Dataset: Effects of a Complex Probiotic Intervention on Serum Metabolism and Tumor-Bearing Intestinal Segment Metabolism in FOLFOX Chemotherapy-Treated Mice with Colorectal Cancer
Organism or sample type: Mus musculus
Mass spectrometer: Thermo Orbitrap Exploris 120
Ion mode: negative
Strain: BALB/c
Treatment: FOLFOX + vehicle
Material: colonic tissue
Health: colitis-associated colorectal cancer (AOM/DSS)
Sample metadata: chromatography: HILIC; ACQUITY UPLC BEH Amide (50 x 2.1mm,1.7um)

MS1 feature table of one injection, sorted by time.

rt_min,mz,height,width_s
2.73,388.033,1.5e5,3
2.73,233.021,1.5e5,3
2.73,470.035,9.0e4,3
2.73,293.029,8.2e4,3
2.73,357.108,7.5e4,3
2.73,448.043,7.0e4,3
2.73,317.953,6.4e4,8
2.75,361.988,2.6e5,7
2.75,234.975,2.6e5,16
2.75,396.981,2.3e5,8
2.75,116.928,2.1e5,10
2.75,173.092,1.9e5,3
2.75,242.051,1.9e5,6
2.75,258.145,1.4e5,3
2.75,211.001,1.3e5,3
2.75,399.955,1.2e5,7
2.75,262.954,9.8e4,7
2.75,192.958,8.5e4,9
2.75,379.002,8.2e4,8
2.75,176.980,8.1e4,8
2.75,347.012,6.9e4,6
2.75,225.926,6.9e4,8
2.75,278.928,6.8e4,8
2.75,173.104,6.7e4,23
2.75,157.035,6.5e4,10
2.76,359.013,8.8e5,8
2.76,299.005,8.4e5,9
2.76,343.036,5.7e5,8
2.76,381.006,4.5e5,7
2.76,441.016,3.9e5,6
2.76,365.030,3.8e5,7
2.76,374.991,3.0e5,8
2.76,235.973,2.9e5,27
2.76,174.992,2.9e5,10
2.76,286.002,2.9e5,8
2.76,162.939,2.8e5,8
2.76,187.108,2.8e5,3
2.76,301.979,2.4e5,8
2.76,456.992,2.3e5,6
2.76,206.974,2.2e5,8
